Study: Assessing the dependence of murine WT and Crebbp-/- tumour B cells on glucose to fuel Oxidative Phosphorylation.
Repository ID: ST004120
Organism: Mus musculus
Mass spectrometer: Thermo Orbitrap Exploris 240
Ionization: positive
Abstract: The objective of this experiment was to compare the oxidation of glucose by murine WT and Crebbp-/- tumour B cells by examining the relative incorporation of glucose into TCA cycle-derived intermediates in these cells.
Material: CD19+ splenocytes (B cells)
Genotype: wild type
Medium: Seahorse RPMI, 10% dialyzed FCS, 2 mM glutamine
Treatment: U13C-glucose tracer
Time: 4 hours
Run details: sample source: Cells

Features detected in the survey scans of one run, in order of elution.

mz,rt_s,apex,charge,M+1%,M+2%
339.170,56,7.9e4,-,-,-
103.087,58,8.5e5,-,-,-
98.071,58,7.9e5,-,-,-
124.087,58,2.9e5,-,-,-
101.071,58,2.5e5,-,-,-
122.071,58,1.0e5,-,-,-
87.055,58,6.8e4,-,-,-
95.061,60,1.0e6,-,-,-
98.071,62,8.4e5,-,-,-
103.087,62,7.9e5,-,-,-
101.071,62,2.2e5,-,-,-
110.071,62,1.0e5,-,-,-
551.708,64,4.7e4,-,-,-
194.118,65,7.4e5,-,-,-
182.190,65,6.0e5,-,-,-
104.107,69,7.7e4,-,-,-
342.202,69,5.6e4,-,-,-
103.087,70,9.9e5,-,-,-
101.071,70,1.8e5,-,-,-
140.082,70,6.4e4,-,-,-
792.575,70,2.7e5,1,38,-
380.174,70,1.0e5,-,-,-
764.543,70,9.3e4,-,-,-
421.200,70,8.6e4,-,-,-
858.526,70,7.1e4,-,-,-
840.576,71,7.0e5,1,57,21
766.560,71,4.5e5,1,47,-
422.184,71,1.3e5,-,-,-
860.544,71,1.3e5,-,-,-
337.274,71,1.2e5,-,-,-
862.560,71,1.1e5,1,81,-
859.532,71,1.1e5,-,-,-
314.179,71,8.4e4,-,-,-
672.343,71,5.7e4,-,-,-
808.513,72,6.7e5,1,48,-
760.514,72,3.6e5,1,50,-
92.950,72,1.6e5,-,-,-
724.374,72,1.5e5,-,-,-
339.289,72,1.4e5,-,-,-
864.575,72,1.1e5,-,-,-
90.283,72,1.0e5,-,-,-
87.616,72,9.4e4,-,-,-
876.560,73,6.5e5,1,52,-
86.952,73,4.6e5,-,-,-
212.101,73,4.5e5,-,-,-
762.528,73,4.2e5,1,47,-
627.535,73,3.8e5,1,48,-
72.815,73,3.8e5,-,-,-
84.286,73,3.6e5,-,-,-
879.571,73,3.2e5,-,-,-
887.565,73,2.6e5,1,58,-
786.529,73,2.5e5,-,-,-
880.593,73,1.8e5,1,87,-
434.780,73,1.6e5,-,-,-
417.159,73,1.6e5,-,-,-
773.532,73,1.3e5,-,-,-
734.497,73,1.1e5,-,-,-
93.061,73,8.9e4,-,-,-
687.201,73,6.4e4,-,-,-
810.529,74,3.5e5,1,49,-
740.369,74,2.7e5,-,-,-
682.363,74,2.4e5,-,-,-
834.529,74,2.2e5,1,55,-
788.523,74,1.9e5,-,-,-
728.560,74,1.4e5,-,-,-
468.390,74,1.2e5,-,-,-
488.325,74,9.9e4,-,-,-
70.927,75,8.7e5,-,-,-
698.499,75,6.9e5,1,53,-
684.203,75,6.0e5,1,41,47
771.563,75,5.8e5,1,32,-
628.552,75,5.0e5,1,49,-
660.578,75,4.4e5,-,-,-
784.513,75,3.6e5,1,50,-
702.544,75,3.3e5,-,-,-
554.176,75,2.8e5,-,-,-
71.038,75,2.8e5,-,-,-
628.196,75,2.1e5,-,-,-
84.621,75,2.0e5,-,-,-
586.541,75,2.0e5,-,-,-
859.605,75,1.9e5,-,-,-
662.572,75,1.8e5,-,-,-
656.583,75,1.8e5,-,-,-
612.164,75,1.5e5,-,-,-
89.954,75,1.3e5,-,-,-
88.062,75,1.1e5,-,-,-
776.560,76,1.1e6,1,54,-
610.184,76,1.0e6,1,51,33
538.520,76,7.8e5,1,38,-
742.540,76,7.2e5,-,-,-
804.554,76,4.3e5,-,-,-
854.571,76,4.2e5,1,51,-
743.534,76,3.8e5,1,42,-
85.395,76,3.6e5,-,-,-
81.619,76,3.5e5,-,-,-
700.528,76,3.3e5,-,-,-
773.589,76,2.9e5,-,-,-
856.585,76,2.8e5,1,65,-
83.170,76,2.7e5,-,-,-
441.788,76,2.6e5,-,-,-
